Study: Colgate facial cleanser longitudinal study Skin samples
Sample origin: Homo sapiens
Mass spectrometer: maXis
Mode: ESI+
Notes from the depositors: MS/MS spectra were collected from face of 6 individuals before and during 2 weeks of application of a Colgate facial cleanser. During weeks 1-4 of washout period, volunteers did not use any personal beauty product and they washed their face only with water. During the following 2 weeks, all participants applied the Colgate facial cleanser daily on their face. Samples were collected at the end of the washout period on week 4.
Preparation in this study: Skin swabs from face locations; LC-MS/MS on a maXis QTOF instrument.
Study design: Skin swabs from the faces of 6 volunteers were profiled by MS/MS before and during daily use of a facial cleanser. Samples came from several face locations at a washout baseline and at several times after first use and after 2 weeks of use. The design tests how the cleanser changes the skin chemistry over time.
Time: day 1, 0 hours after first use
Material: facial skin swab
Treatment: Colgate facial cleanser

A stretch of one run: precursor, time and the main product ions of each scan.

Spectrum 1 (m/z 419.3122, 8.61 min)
89.0744 (13);
95.0842 (9);
97.0646 (12);
125.0946 (9);
163.1542 (6);
191.0617 (12);
193.1597 (9);
245.2868 (11);
277.0789 (13);
282.2674 (7);
293.2123 (6);
327.1998 (8);
330.0689 (6);
343.0850 (5);
355.0663 (4);
401.2919 (5);
416.1322 (5);
417.3655 (8);
419.3110 (100)

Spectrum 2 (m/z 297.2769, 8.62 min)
107.0850 (38);
109.0638 (41);
129.1180 (17);
190.9646 (44);
199.0900 (29);
209.0706 (27);
214.0951 (31);
227.1979 (27);
233.2121 (11);
237.0734 (28);
251.2379 (100);
252.2381 (23);
253.2574 (20);
278.2204 (25);
281.2440 (19);
290.0063 (19);
295.1519 (24);
295.1995 (19)

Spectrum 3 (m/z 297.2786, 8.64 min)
97.0936 (31);
111.1143 (58);
137.1336 (45);
138.0582 (63);
139.1108 (56);
140.1132 (58);
141.0936 (33);
151.0368 (69);
153.1271 (71);
167.1447 (53);
181.1049 (58);
184.8902 (80);
186.2122 (78);
211.2039 (73);
219.1795 (71);
233.2375 (81);
234.2302 (100);
239.1087 (46);
247.2384 (37);
251.2306 (94);
258.1500 (83);
262.9336 (44);
279.1923 (66);
284.0260 (40);
295.1084 (49);
295.1511 (100);
295.1816 (58);
295.2213 (44)

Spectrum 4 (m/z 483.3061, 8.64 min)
95.0862 (12);
97.0619 (10);
138.9034 (10);
175.1337 (11);
177.0856 (14);
201.1436 (19);
213.1796 (7);
237.1044 (12);
255.1137 (11);
281.2486 (8);
293.2105 (8);
295.1677 (13);
299.2612 (9);
301.0623 (11);
307.1845 (9);
330.1878 (9);
336.2918 (10);
353.2009 (12);
389.1916 (12);
393.2196 (9);
421.3637 (8);
423.3177 (11);
445.2931 (9);
480.5281 (7);
481.2511 (17);
481.3272 (11);
481.3718 (20);
483.3095 (100)

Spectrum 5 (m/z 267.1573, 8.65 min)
143.0866 (18);
169.0534 (12);
192.1886 (14);
209.0854 (11);
231.1732 (11);
265.1364 (14);
265.2336 (3);
267.1548 (100)

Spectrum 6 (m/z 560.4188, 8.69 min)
99.0790 (6);
101.0960 (8);
115.0773 (8);
115.1127 (90);
117.0908 (100);
118.0947 (9);
173.1535 (82);
174.1586 (6);
175.1343 (56);
176.1337 (8);
191.1286 (6);
231.1990 (10);
232.1654 (5);
232.1932 (5);
233.1728 (43);
234.1930 (9);
249.2074 (7);
279.1141 (5);
291.2143 (20);
292.2181 (9);
329.1560 (5);
349.2648 (6);
367.2738 (6);
407.2994 (23);
465.3493 (5);
523.3906 (5);
541.3948 (6);
558.3690 (6)

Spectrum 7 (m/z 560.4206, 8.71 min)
97.1036 (10);
101.1010 (4);
115.0782 (11);
115.1112 (100);
117.0902 (88);
118.0929 (10);
119.1046 (4);
133.0867 (4);
135.0988 (6);
173.1546 (75);
174.1565 (13);
175.1316 (88);
176.1308 (13);
193.1476 (4);
231.1932 (7);
232.1920 (8);
233.1709 (49);
234.1851 (7);
235.1747 (6);
252.1914 (4);
289.2403 (9);
291.2169 (21);
292.2218 (4);
331.1579 (4);
349.2534 (6);
407.3011 (5);
465.3341 (9);
558.4216 (5)

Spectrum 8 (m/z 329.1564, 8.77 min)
98.0727 (11);
181.0830 (4);
183.0702 (13);
183.1078 (11);
184.8924 (6);
211.0885 (9);
227.1851 (9);
233.1577 (6);
251.1687 (2);
251.2009 (7);
255.1239 (11);
299.2616 (10);
327.1297 (8);
327.1872 (10);
327.2451 (6);
327.2951 (6);
329.1560 (100)

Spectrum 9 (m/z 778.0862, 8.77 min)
99.0799 (17);
101.0934 (11);
117.0909 (53);
121.1000 (9);
163.0718 (10);
165.0870 (9);
171.0943 (9);
175.1313 (50);
223.9393 (9);
233.1760 (24);
261.1073 (10);
268.1464 (9);
273.1861 (9);
287.1787 (9);
291.2096 (21);
319.1849 (9);
341.0249 (12);
358.0626 (9);
389.2537 (13);
449.9570 (13);
505.3390 (12);
541.9559 (9);
621.4208 (8);
693.9910 (100);
694.0583 (15);
775.5139 (25);
775.5980 (15);
776.5522 (17)

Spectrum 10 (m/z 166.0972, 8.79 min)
120.0773 (7);
166.0958 (100)

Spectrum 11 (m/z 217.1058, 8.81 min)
121.1031 (23);
163.0743 (29);
200.0937 (35);
217.1075 (100)

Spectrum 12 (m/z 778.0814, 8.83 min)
117.0935 (37);
124.0814 (9);
151.1537 (10);
155.0620 (7);
203.1276 (9);
235.9736 (16);
265.0220 (7);
299.9364 (8);
313.1946 (9);
317.9439 (9);
331.1978 (6);
365.1501 (6);
385.7741 (7);
429.9533 (10);
440.0016 (10);
449.9673 (9);
461.1913 (6);
480.0095 (7);
511.3747 (8);
541.9694 (17);
678.4448 (7);
693.9910 (100);
695.9963 (6);
736.0346 (22);
737.0199 (11);
737.4984 (12);
775.5401 (16);
778.0929 (26)

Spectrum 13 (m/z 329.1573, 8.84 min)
107.0758 (11);
117.0688 (12);
121.0598 (9);
163.1084 (10);
197.0782 (8);
197.1576 (3);
244.1193 (4);
247.8762 (9);
269.1699 (12);
277.1135 (9);
284.9066 (6);
286.0538 (7);
286.2937 (5);
313.1928 (7);
327.0775 (6);
327.1351 (8);
327.1782 (6);
327.2479 (7);
327.3082 (7);
329.1565 (100)

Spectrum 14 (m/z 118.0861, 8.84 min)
117.9598 (14);
118.0466 (22);
118.0871 (100);
118.1242 (17)

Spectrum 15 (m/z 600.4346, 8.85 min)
81.0308 (12);
101.0963 (7);
115.0775 (7);
115.1122 (63);
116.1173 (5);
117.0915 (39);
173.1533 (100);
174.1564 (17);
175.1329 (38);
176.1359 (8);
185.1332 (10);
214.1570 (10);
231.1945 (35);
233.1739 (30);
243.1762 (9);
291.2173 (8);
301.2165 (5);
307.2483 (5);
311.2226 (5);
313.1988 (5);
347.2827 (5);
349.2573 (8);
369.2648 (7);
371.2387 (8);
427.3079 (7);
429.2798 (11);
485.3445 (5);
487.3140 (5)

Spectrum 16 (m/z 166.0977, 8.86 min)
124.0879 (11);
125.0808 (12);
139.0968 (5);
166.0995 (100)

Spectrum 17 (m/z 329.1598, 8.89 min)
113.0945 (11);
125.1022 (8);
172.9145 (5);
183.0643 (11);
199.1477 (9);
223.2419 (19);
227.1233 (13);
235.2051 (7);
239.0955 (7);
255.1223 (10);
271.1705 (4);
273.1879 (9);
279.2290 (10);
281.1715 (10);
311.2196 (7);
327.1418 (10);
327.2534 (19);
329.1566 (100)

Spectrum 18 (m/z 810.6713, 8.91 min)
142.1325 (21);
145.1204 (100);
151.0739 (17);
173.1125 (16);
181.0859 (21);
185.1546 (18);
194.9977 (19);
199.1683 (20);
219.0474 (16);
289.2422 (78);
290.2373 (32);
321.2510 (17);
361.2891 (35);
396.2592 (21);
433.3487 (19);
434.3752 (26);
439.2940 (26);
461.3275 (16);
505.4000 (42);
506.4140 (20);
578.4906 (17);
710.4760 (16);
735.3856 (17);
793.6235 (19);
807.5201 (34);
807.5809 (41);
808.6309 (19);
810.6816 (89)

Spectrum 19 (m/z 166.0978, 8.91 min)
124.0876 (13);
163.1048 (18);
166.0956 (100)

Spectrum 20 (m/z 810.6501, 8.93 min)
125.0999 (22);
131.0669 (19);
145.1227 (81);
155.1044 (23);
175.1316 (19);
176.1481 (19);
213.1110 (21);
217.1808 (17);
221.1911 (19);
239.0901 (25);
281.1091 (22);
289.2386 (100);
314.2015 (17);
317.1535 (22);
319.2192 (19);
323.1777 (20);
334.1581 (17);
355.2819 (25);
359.1671 (17);
441.3118 (27);
455.2963 (39);
477.0372 (19);
505.4092 (33);
577.4513 (21);
729.9670 (38);
793.6382 (44);
794.6518 (22);
808.5451 (28)

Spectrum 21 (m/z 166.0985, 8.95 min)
111.0823 (13);
166.0965 (100)

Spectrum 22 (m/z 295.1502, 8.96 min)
121.0638 (51);
124.0821 (57);
177.1290 (33);
185.0959 (47);
201.1642 (32);
221.0783 (25);
229.9754 (38);
235.0897 (17);
235.1293 (100);
237.1127 (55);
238.1082 (38);
252.1297 (25);
259.1988 (42);
277.2042 (27);
277.2484 (34);
279.1972 (42);
293.1318 (77);
293.2454 (44)

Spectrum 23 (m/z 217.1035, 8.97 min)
141.0880 (6);
172.0899 (20);
194.9641 (13);
217.1011 (100)

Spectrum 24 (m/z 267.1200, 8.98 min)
155.1732 (49);
185.1351 (58);
195.1067 (22);
209.1120 (65);
220.1359 (36);
224.2215 (15);
226.0444 (71);
231.1584 (91);
236.1300 (44);
265.1379 (55);
267.1236 (100)

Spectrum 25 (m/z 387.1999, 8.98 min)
91.0537 (14);
98.0595 (22);
137.0946 (11);
149.1305 (15);
183.0561 (15);
183.1071 (9);
189.0164 (14);
203.1881 (21);
209.1864 (8);
223.0925 (11);
223.2090 (14);
285.0046 (17);
291.1041 (8);
291.1411 (14);
328.1683 (10);
338.1256 (9);
340.3436 (12);
367.3428 (12);
369.2238 (16);
371.0873 (10);
371.1677 (12);
371.1976 (11);
385.1800 (14);
385.2760 (8);
385.3406 (11);
385.3740 (22);
387.1959 (100)

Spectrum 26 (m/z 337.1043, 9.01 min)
98.0950 (6);
123.1196 (3);
207.0178 (3);
211.1800 (3);
219.1000 (4);
233.2235 (4);
236.1329 (1);
277.1804 (4);
277.9866 (3);
279.1183 (3);
292.0159 (4);
295.1492 (1);
296.8667 (2);
321.3011 (5);
333.7220 (2);
335.1512 (8);
337.1032 (100)

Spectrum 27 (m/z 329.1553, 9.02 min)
109.0648 (18);
111.0771 (16);
137.0990 (12);
149.0936 (14);
179.1024 (17);
183.0611 (12);
209.1650 (5);
211.1677 (24);
217.1332 (16);
225.1041 (9);
235.2337 (10);
255.1270 (13);
275.2071 (14);
287.1708 (13);
295.1852 (13);
309.2756 (14);
313.2487 (13);
327.1747 (11);
327.2181 (10);
329.1590 (100)

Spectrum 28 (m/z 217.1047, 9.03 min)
158.1543 (17);
217.1033 (100)

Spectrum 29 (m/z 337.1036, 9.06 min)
99.0495 (6);
150.1007 (5);
152.1025 (8);
187.0912 (5);
193.0898 (5);
196.1330 (1);
197.1239 (6);
207.0368 (3);
226.2152 (7);
237.1168 (6);
239.0971 (6);
247.1994 (4);
251.1368 (5);
289.1454 (5);
291.1134 (3);
299.1926 (2);
311.1089 (3);
321.3157 (8);
322.3124 (3);
335.1854 (10);
335.2232 (13);
335.3205 (8);
337.1034 (100)

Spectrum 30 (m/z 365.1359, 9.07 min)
125.0212 (52);
138.0661 (91);
179.0992 (25);
181.0822 (59);
227.1806 (52);
235.1336 (76);
239.0952 (48);
249.2135 (50);
279.1762 (100);
309.1269 (66);
312.1052 (30);
347.3171 (44);
363.1866 (55);
363.2438 (50);
363.2947 (36)
